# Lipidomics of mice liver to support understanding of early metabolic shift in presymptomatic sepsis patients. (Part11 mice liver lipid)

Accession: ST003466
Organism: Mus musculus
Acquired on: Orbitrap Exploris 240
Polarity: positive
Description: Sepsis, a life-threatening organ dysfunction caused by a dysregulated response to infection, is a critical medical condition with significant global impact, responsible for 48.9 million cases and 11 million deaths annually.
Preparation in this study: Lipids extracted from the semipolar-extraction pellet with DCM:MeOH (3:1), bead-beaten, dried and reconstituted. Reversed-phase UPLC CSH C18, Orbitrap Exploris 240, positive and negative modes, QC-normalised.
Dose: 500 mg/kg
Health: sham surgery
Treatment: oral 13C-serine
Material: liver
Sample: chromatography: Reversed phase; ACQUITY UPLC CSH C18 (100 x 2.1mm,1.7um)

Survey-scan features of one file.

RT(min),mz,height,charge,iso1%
0.54,221.170,1.0e6,-,-
0.54,241.215,5.5e5,-,-
0.54,291.163,5.4e5,2,28
0.54,441.332,4.8e5,-,-
0.54,276.158,3.9e5,-,-
0.54,522.203,3.0e5,-,-
0.54,529.385,1.5e5,-,-
0.55,768.537,7.1e5,-,-
0.55,362.759,4.9e5,2,46
0.55,256.850,4.7e5,-,-
0.55,406.785,1.8e5,-,-
0.55,608.386,1.4e5,-,-
0.56,302.196,9.5e5,-,-
0.56,346.222,7.3e5,-,-
0.56,265.112,4.6e5,-,-
0.56,388.254,4.5e5,-,-
0.56,246.206,4.4e5,-,-
0.56,432.280,3.7e5,-,-
0.56,476.306,3.0e5,-,-
0.56,239.248,2.7e5,-,-
0.56,520.332,2.3e5,-,-
0.56,564.359,2.2e5,-,-
0.56,652.412,1.3e5,1,57
0.58,283.175,1.0e6,-,-
0.58,239.149,6.9e5,-,-
0.58,344.228,5.1e5,-,-
0.58,360.238,4.1e5,-,-
0.58,304.896,3.3e5,-,-
0.58,327.201,2.5e5,-,-
0.58,255.206,2.0e5,-,-
0.58,320.869,1.8e5,-,-
0.59,526.361,1.3e6,2,69
0.59,244.227,4.7e5,-,-
0.60,351.578,4.2e5,-,-
0.61,432.384,9.2e5,-,-
0.61,227.448,5.0e5,-,-
0.62,240.113,1.0e6,-,-
0.62,240.080,9.3e5,-,-
0.62,227.450,5.7e5,-,-
0.62,743.433,5.5e5,-,-
0.63,217.107,6.6e5,-,-
0.63,254.094,6.1e5,-,-
0.63,389.253,5.2e5,3,53
0.64,309.227,9.9e5,-,-
0.64,221.074,5.1e5,-,-
0.65,367.269,1.1e6,1,24
0.65,219.174,1.0e6,-,-
0.65,384.296,9.3e5,-,-
0.65,375.210,7.7e5,-,-
0.66,292.263,1.0e6,-,-
0.66,668.452,2.5e5,-,-
0.66,698.389,1.9e5,-,-
0.67,442.337,7.4e5,-,-
0.67,414.285,2.2e5,-,-
0.67,425.311,1.9e5,-,-
0.67,252.079,1.8e5,-,-
0.67,235.090,1.4e5,-,-
0.67,402.336,1.4e5,-,-
0.69,357.215,8.3e5,2,40
0.69,228.196,8.2e5,1,15
0.69,348.201,4.7e5,-,-
0.69,250.178,3.8e5,-,-
0.69,220.146,1.5e5,-,-
0.70,304.175,7.9e5,-,-
0.70,287.149,4.3e5,-,-
0.70,332.207,3.3e5,-,-
0.71,219.712,2.1e5,-,-
0.73,502.279,8.6e5,-,-
0.74,219.095,1.3e6,-,-
0.74,325.027,1.1e6,-,-
0.74,483.249,1.1e6,-,-
0.74,277.107,9.5e5,-,-
0.74,441.208,9.3e5,-,-
0.74,227.452,8.2e5,-,-
0.74,654.302,7.9e5,-,-
0.74,476.266,6.6e5,-,-
0.75,486.266,1.2e6,1,45
0.75,500.301,1.0e6,-,-
0.75,279.123,7.4e5,-,-
0.75,424.364,4.3e5,-,-
0.75,485.269,3.7e5,-,-
0.76,223.064,1.1e6,-,-
0.76,483.646,7.2e5,3,74
0.76,513.301,5.6e5,-,-
0.77,221.111,4.6e5,-,-
0.77,208.072,3.0e5,-,-
0.78,207.057,1.4e5,-,-
0.81,455.785,3.6e5,2,45
0.81,390.219,2.9e5,-,-
0.81,910.563,2.6e5,1,60
0.81,429.227,2.0e5,-,-
0.81,281.111,1.4e5,-,-
0.82,288.290,1.9e5,-,-
0.83,273.185,4.8e5,1,21
0.84,253.180,3.5e5,1,14
0.84,221.154,2.3e5,-,-
0.84,472.306,2.0e5,-,-
0.86,470.290,1.1e6,1,31
0.86,414.373,4.4e5,1,31
0.86,397.201,3.9e5,-,-
0.86,304.300,3.7e5,1,26
0.86,414.228,3.5e5,1,34
0.86,452.322,1.8e5,-,-
0.86,442.259,1.7e5,-,-
0.87,337.075,7.3e5,1,22
0.87,640.393,7.1e5,2,71
0.87,297.082,6.9e5,-,-
0.87,567.364,5.2e5,1,31
0.87,299.062,4.8e5,-,-
0.87,225.043,3.4e5,-,-
0.87,224.062,2.9e5,-,-
0.87,353.049,2.6e5,1,26
0.87,225.060,2.0e5,-,-
0.87,427.265,1.8e5,3,69
0.87,566.324,1.6e5,-,-
0.87,281.051,1.4e5,-,-
0.87,298.082,1.3e5,-,-
0.88,506.267,1.0e6,1,28
0.88,433.178,9.2e5,1,25
0.88,266.150,7.4e5,1,11
0.88,210.087,5.8e5,-,-
0.88,478.236,2.8e5,-,-
0.88,450.204,2.4e5,-,-
0.88,704.515,2.4e5,1,38
0.88,748.542,1.6e5,1,47
0.88,530.348,1.4e5,1,30
0.89,660.489,3.0e5,1,31
0.89,542.324,2.0e5,-,-
0.89,263.121,1.5e5,-,-
0.90,440.337,4.0e5,1,23
0.90,616.463,3.2e5,1,44
0.90,578.040,1.5e5,3,104
0.93,428.389,4.5e5,1,30
0.93,572.437,3.4e5,1,29
0.94,518.324,4.5e5,1,31
0.94,528.411,3.7e5,1,30
0.94,416.389,1.3e5,1,33
0.95,597.375,1.7e5,2,63
0.95,247.169,1.6e5,-,-
0.96,484.384,3.7e5,1,25
0.98,590.322,6.7e5,1,32
0.98,652.292,3.9e5,1,35
0.98,222.113,2.0e5,-,-
0.98,762.558,1.9e5,1,39
0.98,503.114,1.4e5,1,30
0.99,425.775,3.0e5,2,51
0.99,718.531,2.4e5,1,44
0.99,399.251,1.8e5,-,-
0.99,442.295,1.8e5,-,-
1.00,850.542,5.8e5,1,49
1.00,332.331,3.3e5,1,21
1.00,674.505,3.2e5,1,39
1.00,311.222,1.4e5,-,-
1.01,472.342,2.2e5,1,31
1.01,596.335,1.6e5,1,40
1.03,548.275,5.0e5,1,22
1.03,564.240,3.8e5,-,-
1.03,630.479,3.6e5,1,33
1.03,781.982,3.5e5,2,90
1.03,632.227,2.3e5,-,-
1.03,385.274,2.0e5,-,-
1.03,694.198,1.5e5,-,-
1.03,371.240,1.3e5,-,-
1.04,355.284,3.8e5,-,-
1.04,566.322,3.4e5,-,-
1.04,418.353,2.4e5,-,-
1.04,521.657,2.3e5,3,95
1.04,628.292,2.2e5,-,-
1.04,395.277,2.0e5,-,-
1.04,255.944,1.5e5,-,-
1.05,275.201,9.1e5,1,17
1.05,586.453,4.4e5,1,31
1.05,446.399,4.1e5,1,47
1.05,448.415,2.0e5,-,-
1.06,494.324,7.0e5,1,26
1.06,301.058,5.5e5,-,-
1.06,440.358,4.2e5,-,-
1.06,542.426,4.1e5,1,38
1.06,448.185,3.0e5,1,47
1.06,227.022,2.6e5,-,-
1.06,420.154,2.1e5,-,-
1.06,207.033,1.8e5,-,-
1.06,283.048,1.5e5,-,-
1.07,299.078,1.3e6,1,22
1.07,281.051,1.2e6,-,-
1.07,225.043,1.1e6,-,-
1.07,300.061,9.0e5,-,-
1.07,224.062,8.4e5,1,8
1.07,202.078,8.2e5,1,18
1.07,225.061,7.4e5,-,-
1.07,570.356,7.2e5,1,36
1.07,355.070,7.0e5,1,38
1.07,542.322,4.7e5,1,33
1.07,396.332,4.2e5,1,28
1.07,604.292,2.8e5,1,24
1.07,282.050,2.7e5,-,-
1.07,248.059,2.4e5,-,-
1.07,203.086,2.3e5,-,-
1.07,554.288,1.8e5,1,47
1.07,478.177,1.8e5,-,-
